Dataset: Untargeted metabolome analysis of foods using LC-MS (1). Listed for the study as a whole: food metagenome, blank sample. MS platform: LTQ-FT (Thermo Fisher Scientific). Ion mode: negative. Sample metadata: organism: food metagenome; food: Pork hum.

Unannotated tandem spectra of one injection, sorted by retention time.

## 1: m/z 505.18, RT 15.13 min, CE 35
>50% | 459.09
10-50% | 161.07	179.07	221.13	262.92	280.99	325.12	450.04	468.86
<10% | 341.05

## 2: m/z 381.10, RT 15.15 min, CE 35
>50% | 343.20
10-50% | 344.17	345.25

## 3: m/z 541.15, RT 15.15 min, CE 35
>50% | 505.23

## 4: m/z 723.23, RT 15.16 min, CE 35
>50% | 378.97
10-50% | 259.06	505.33	603.05	676.94	685.04	686.49	687.16	705.11
<10% | 678.66

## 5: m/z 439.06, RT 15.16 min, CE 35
>50% | 370.94	393.01	401.09	403.10
10-50% | 191.06	267.03	276.95	310.79	327.03	348.87

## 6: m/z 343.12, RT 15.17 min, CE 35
>50% | 178.93
10-50% | 112.96	118.92	142.93	161.00	174.93	179.92
<10% | 101.03	130.87	143.92

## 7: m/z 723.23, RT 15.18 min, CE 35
>50% | 379.04	685.10	687.01
10-50% | 543.13	625.02	632.99	673.71	677.08	705.28
<10% | 505.39

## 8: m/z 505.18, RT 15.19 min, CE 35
>50% | 459.06
10-50% | 161.00	179.05	221.14	325.16	468.93
<10% | 178.44	262.83	280.99	486.97

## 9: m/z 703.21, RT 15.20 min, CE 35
>50% | 667.24
<10% | 657.06

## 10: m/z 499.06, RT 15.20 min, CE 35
>50% | 154.90	463.08
10-50% | 442.28	443.26	461.08
<10% | 318.92	322.97	381.09	408.81	430.93

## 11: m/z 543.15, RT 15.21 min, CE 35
>50% | 505.23
10-50% | 506.22	507.30
<10% | 423.12

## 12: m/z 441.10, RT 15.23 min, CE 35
>50% | 343.26
<10% | 259.23	402.99	404.81	423.16

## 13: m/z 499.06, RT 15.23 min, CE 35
>50% | 154.92
10-50% | 323.11	442.45	461.00	463.25
<10% | 371.01	408.91	430.91	452.88	477.16

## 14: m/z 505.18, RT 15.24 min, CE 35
>50% | 459.07
10-50% | 160.99	178.85	221.11	280.76	325.16	469.08
<10% | 445.11	449.12	466.81

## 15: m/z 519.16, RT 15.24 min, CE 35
>50% | 175.01
10-50% | 259.02	336.97	401.26	428.98	461.05	473.10	483.01	497.69	500.79

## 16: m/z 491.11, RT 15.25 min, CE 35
>50% | 401.18	455.04
10-50% | 146.90	315.02	433.10	453.16	472.68
<10% | 174.87	317.17	395.03

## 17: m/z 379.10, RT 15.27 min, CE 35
>50% | 343.16

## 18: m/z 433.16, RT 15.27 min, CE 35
>50% | 343.24
<10% | 397.14

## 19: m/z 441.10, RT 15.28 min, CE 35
>50% | 343.19
<10% | 258.99	404.76	423.16

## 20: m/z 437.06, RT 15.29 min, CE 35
>50% | 401.12
10-50% | 256.98	260.91	317.05	339.07	347.04	368.99	391.01	398.75	418.96

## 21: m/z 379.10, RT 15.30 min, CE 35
>50% | 343.14

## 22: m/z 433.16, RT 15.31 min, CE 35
>50% | 343.16
<10% | 397.08

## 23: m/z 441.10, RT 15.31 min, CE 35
>50% | 343.24
<10% | 259.00	313.08	366.80	394.94	404.99

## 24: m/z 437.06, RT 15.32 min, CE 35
>50% | 400.99	418.97
10-50% | 256.89	324.99	346.80	398.98
<10% | 258.97	301.05	304.83	378.80

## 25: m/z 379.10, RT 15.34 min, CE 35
>50% | 343.15

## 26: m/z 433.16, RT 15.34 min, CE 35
>50% | 343.19
<10% | 397.13

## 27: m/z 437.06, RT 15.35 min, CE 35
>50% | 401.04
10-50% | 257.00	346.99	369.05	378.97	419.10
<10% | 280.95	325.13	398.97	428.64

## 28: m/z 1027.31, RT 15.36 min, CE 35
>50% | 991.33

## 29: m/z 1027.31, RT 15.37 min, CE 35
>50% | 991.34

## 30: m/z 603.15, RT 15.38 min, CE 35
>50% | 259.01	505.30
<10% | 198.97	513.24	564.36	565.13	566.26	567.04	585.16

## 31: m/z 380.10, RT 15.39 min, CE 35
>50% | 344.24
10-50% | 343.19

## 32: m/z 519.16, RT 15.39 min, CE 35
>50% | 174.94
10-50% | 258.96	387.14	406.94	428.88	481.01	482.94	489.07
<10% | 451.09	472.91

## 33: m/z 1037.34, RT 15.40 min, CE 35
>50% | 531.21	572.45	833.71	901.37
10-50% | 809.86	869.17	908.80	926.18	939.33	967.13

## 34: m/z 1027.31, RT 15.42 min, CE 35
>50% | 991.38

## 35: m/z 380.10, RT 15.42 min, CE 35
>50% | 343.14	344.17

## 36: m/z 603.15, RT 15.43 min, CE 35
>50% | 259.10	505.25
10-50% | 566.71
<10% | 504.36	513.11	557.07	559.23	565.27	585.42

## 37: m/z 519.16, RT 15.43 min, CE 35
>50% | 174.98
10-50% | 259.00	428.97	472.94	481.17	483.09	500.95	501.87
<10% | 305.82	459.02

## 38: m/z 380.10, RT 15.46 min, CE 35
>50% | 343.13	344.17

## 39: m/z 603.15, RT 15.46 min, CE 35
>50% | 259.03	505.20
10-50% | 513.08	556.81
<10% | 565.05	566.16	567.08	585.12

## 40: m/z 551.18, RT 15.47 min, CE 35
>50% | 505.26
10-50% | 461.07	513.10	514.95
<10% | 206.91	337.08	368.90	378.96	439.03	533.12

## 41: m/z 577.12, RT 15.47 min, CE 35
>50% | 232.95
10-50% | 175.01	487.12	531.10	539.06	540.92	558.69	559.59
<10% | 391.09	396.97

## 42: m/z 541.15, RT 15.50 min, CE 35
>50% | 505.24

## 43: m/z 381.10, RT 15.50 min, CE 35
>50% | 343.15
10-50% | 344.16	345.23

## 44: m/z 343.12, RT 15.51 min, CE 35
>50% | 178.92
10-50% | 112.93	118.91	142.89	160.99	175.07	179.93
<10% | 100.94	130.93	180.97

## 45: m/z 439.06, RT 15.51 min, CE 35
>50% | 380.87	392.78	403.02
10-50% | 201.04	325.76	326.76	370.80	401.34	402.19	420.98

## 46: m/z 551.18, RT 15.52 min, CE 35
>50% | 505.23
10-50% | 206.87	368.92	460.97	514.93
<10% | 336.86	365.04	482.73	512.96	533.19

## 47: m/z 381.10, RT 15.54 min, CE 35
>50% | 343.17
10-50% | 344.15	345.17

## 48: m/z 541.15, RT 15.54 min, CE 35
>50% | 505.21

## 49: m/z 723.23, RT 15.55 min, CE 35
>50% | 379.13	684.90	687.03	705.26
10-50% | 602.94	624.73	646.61	676.80
<10% | 610.60	677.51

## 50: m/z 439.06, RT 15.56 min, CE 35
>50% | 370.96	403.14
10-50% | 175.03	259.31	302.65	326.82	379.05	393.05	395.23	401.11

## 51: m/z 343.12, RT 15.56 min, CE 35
>50% | 178.95
10-50% | 113.04	118.94	143.01	161.00	175.00	179.99
<10% | 100.97	130.93	143.95

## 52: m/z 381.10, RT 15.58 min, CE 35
>50% | 343.14
10-50% | 344.21
<10% | 345.25

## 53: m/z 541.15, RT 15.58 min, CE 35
>50% | 505.30

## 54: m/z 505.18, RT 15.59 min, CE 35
>50% | 459.05
10-50% | 161.01	178.96	221.07	325.23
<10% | 262.94	280.78	379.15	449.19	468.80

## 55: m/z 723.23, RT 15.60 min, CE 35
>50% | 379.06	687.09
10-50% | 217.19	259.00	505.16	625.12	632.99	677.10	685.08	705.19

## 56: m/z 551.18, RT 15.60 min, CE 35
>50% | 505.31
10-50% | 461.06	514.84
<10% | 206.85	369.13	375.01	381.16	512.70	513.31	532.49

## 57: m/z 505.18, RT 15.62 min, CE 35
>50% | 459.14
10-50% | 161.00	178.92	221.10	263.13	280.90	325.26
<10% | 379.12	415.01	468.89

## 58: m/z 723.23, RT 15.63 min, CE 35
>50% | 379.04	687.04
10-50% | 222.96	309.13	603.33	676.92	685.10	700.95	705.16
<10% | 633.33

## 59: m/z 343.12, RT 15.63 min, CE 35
>50% | 178.92
10-50% | 112.97	118.87	143.04	161.00	175.02	179.94
<10% | 100.93	114.01	162.01

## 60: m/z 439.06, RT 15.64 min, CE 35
>50% | 403.04
10-50% | 307.04	327.09	332.99	349.01	366.99	370.74	393.09	401.14	420.73

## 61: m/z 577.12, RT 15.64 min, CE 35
>50% | 233.00
10-50% | 175.15	486.89	538.87	558.16
<10% | 381.19	518.73	519.41	530.98	540.92

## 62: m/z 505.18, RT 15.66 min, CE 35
>50% | 459.08
10-50% | 160.97	178.95	221.08	262.75	281.01	325.17	468.95
<10% | 415.00	487.05

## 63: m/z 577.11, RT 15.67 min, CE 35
>50% | 233.02
10-50% | 175.11	538.97
<10% | 230.22	232.07	277.15	310.89	426.66	487.11	541.21

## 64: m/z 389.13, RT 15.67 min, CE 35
>50% | 343.23
10-50% | 175.08	191.05	213.13	353.09	370.84
<10% | 240.91	298.98	320.91	331.10

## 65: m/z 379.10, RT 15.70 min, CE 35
>50% | 343.15

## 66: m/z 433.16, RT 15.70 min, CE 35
>50% | 343.27
<10% | 175.40	179.21	394.96	396.88

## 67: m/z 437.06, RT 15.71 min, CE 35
>50% | 260.96	401.09
10-50% | 174.98	226.85	339.31	346.38	347.18	391.17	398.89	418.94

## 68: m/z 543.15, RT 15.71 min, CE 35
>50% | 505.19
10-50% | 506.31	507.34

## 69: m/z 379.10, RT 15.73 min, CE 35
>50% | 343.17

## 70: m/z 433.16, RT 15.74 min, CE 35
>50% | 343.18
<10% | 397.09

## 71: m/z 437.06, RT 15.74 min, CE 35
>50% | 401.04
10-50% | 175.08	256.74	325.09	347.21	369.12	399.06	400.38	418.98
<10% | 260.67

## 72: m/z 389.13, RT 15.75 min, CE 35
>50% | 343.21
10-50% | 175.01	352.99	370.97
<10% | 191.08	203.07	321.04	326.32	350.85	360.26

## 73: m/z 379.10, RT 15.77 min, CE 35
>50% | 343.15

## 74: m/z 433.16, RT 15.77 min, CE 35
>50% | 343.21
<10% | 397.14

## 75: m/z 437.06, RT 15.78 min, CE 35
>50% | 400.98	419.03
10-50% | 256.91	259.03	260.74	320.97	324.94	368.89	391.05	399.01

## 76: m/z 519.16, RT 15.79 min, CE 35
>50% | 174.96
10-50% | 258.94	500.99
<10% | 250.85	377.02	428.85	451.03	472.96	480.64	483.09

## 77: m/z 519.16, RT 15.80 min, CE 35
>50% | 174.93
10-50% | 483.05
<10% | 259.14	399.06	429.10	459.78	461.00	473.11	480.82	501.08

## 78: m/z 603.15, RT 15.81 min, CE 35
>50% | 258.95	505.25
<10% | 261.10	496.96	513.00	557.03	565.02	566.58	567.29	585.34

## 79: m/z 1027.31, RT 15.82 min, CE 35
>50% | 991.40

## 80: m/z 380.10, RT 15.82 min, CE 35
>50% | 343.16	344.24

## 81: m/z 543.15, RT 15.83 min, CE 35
>50% | 505.23
10-50% | 506.30	507.25
<10% | 423.24

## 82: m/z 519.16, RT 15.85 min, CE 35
>50% | 175.01
10-50% | 483.14
<10% | 259.17	276.85	343.15	402.79	428.71	459.30	472.88	498.27

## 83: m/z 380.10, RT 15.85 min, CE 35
>50% | 343.16	344.28
<10% | 322.13

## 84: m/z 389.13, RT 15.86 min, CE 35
>50% | 343.14
10-50% | 175.01	352.94	371.27
<10% | 191.07	212.90	299.05	313.08	350.95	354.28

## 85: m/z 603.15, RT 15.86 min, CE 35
>50% | 259.06	505.27
<10% | 513.04	565.17	566.61	567.30	585.29

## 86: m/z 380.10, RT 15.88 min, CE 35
>50% | 343.14	344.23
<10% | 322.28

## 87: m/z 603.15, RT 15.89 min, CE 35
>50% | 259.08	505.25
<10% | 199.06	513.12	565.17	566.27	567.06	585.07

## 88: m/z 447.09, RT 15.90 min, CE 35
>50% | 401.09
<10% | 319.00	348.97	371.02	372.99	411.11	428.94

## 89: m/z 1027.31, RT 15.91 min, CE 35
>50% | 991.38
<10% | 989.50

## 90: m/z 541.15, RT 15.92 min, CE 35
>50% | 505.23

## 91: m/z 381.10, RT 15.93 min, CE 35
>50% | 343.18
10-50% | 344.17	345.24

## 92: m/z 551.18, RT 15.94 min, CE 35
>50% | 505.23
10-50% | 515.23
<10% | 206.91	369.17	371.15	375.05	437.99	453.25	461.07	513.07

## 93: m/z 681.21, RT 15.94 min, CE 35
>50% | 336.99	508.84
10-50% | 232.63	318.98	550.09	559.33	614.13	634.96	643.25	644.81

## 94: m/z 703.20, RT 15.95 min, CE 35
>50% | 667.28
<10% | 665.13

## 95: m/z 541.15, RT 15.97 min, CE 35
>50% | 505.23

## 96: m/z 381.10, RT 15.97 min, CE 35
>50% | 343.17
10-50% | 344.21
<10% | 345.25

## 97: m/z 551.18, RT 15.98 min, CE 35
>50% | 505.28
10-50% | 515.03
<10% | 206.94	369.08	375.11	461.09

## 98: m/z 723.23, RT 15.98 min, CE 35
>50% | 379.07	686.78
10-50% | 543.41	546.84	625.16	632.93	677.32	685.08	688.36	705.16

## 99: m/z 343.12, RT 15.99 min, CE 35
>50% | 178.93
10-50% | 112.93	118.97	143.02	160.91	175.05	180.03
<10% | 100.88	144.11	161.95

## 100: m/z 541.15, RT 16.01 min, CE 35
>50% | 505.18

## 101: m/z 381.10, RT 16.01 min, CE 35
>50% | 343.16
10-50% | 344.18
<10% | 345.23

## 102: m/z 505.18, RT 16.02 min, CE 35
>50% | 459.09
10-50% | 161.05	178.94	220.95	280.90	325.17	469.00	487.38
<10% | 328.99	341.10

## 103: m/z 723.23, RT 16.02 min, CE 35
>50% | 378.90	687.06
10-50% | 505.16	603.95	632.81	673.69	679.76	685.02	705.10
<10% | 552.93

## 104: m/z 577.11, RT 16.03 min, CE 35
>50% | 233.04
10-50% | 487.20	530.85
<10% | 174.99	397.08	441.26	465.25	541.08	558.41	559.53

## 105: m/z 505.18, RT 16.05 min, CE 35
>50% | 459.08
10-50% | 160.98	178.92	221.08	325.19
<10% | 263.00	280.89	329.09	341.11	468.90

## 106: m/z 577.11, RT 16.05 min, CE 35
>50% | 233.02
10-50% | 175.04	558.46
<10% | 397.03	465.07	504.94	530.75	538.98	540.99	559.30

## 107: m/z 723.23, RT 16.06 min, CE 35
>50% | 379.21	684.97	705.10
10-50% | 506.26	603.36	607.15	673.96	677.12	686.98	704.26

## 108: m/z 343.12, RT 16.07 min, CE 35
>50% | 178.91
10-50% | 100.87	112.93	118.93	143.00	160.91	174.98	180.01
<10% | 130.85	143.94

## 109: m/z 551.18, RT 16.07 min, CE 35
>50% | 505.20
10-50% | 461.03	515.07
<10% | 206.92	368.42	369.25	375.06	433.05	483.00	513.25

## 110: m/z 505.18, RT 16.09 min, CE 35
>50% | 459.04
10-50% | 161.01	179.06	221.06	280.91	325.19
<10% | 262.85	343.33	441.79	469.03

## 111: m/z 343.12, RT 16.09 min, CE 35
>50% | 178.94
10-50% | 112.98	118.98	142.97	160.99	174.95	180.02
<10% | 100.92	143.91	163.03

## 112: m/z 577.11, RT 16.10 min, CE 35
>50% | 232.95
10-50% | 175.00	531.09	558.59
<10% | 395.01	397.37	428.29	486.92	493.52	547.63

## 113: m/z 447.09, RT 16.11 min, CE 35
>50% | 401.20
<10% | 174.92	313.02	319.08	373.03	387.18	411.07	428.37	429.08

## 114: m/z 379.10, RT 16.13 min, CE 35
>50% | 343.19

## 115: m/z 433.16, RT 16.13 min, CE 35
>50% | 343.17
<10% | 395.13	397.09

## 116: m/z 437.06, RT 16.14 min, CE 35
>50% | 401.08
10-50% | 257.01	309.09	346.51	364.80	368.54	379.18	390.99	398.41	419.05

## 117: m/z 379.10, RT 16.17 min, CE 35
>50% | 343.15

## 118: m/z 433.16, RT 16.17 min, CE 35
>50% | 343.23
<10% | 395.16	397.15
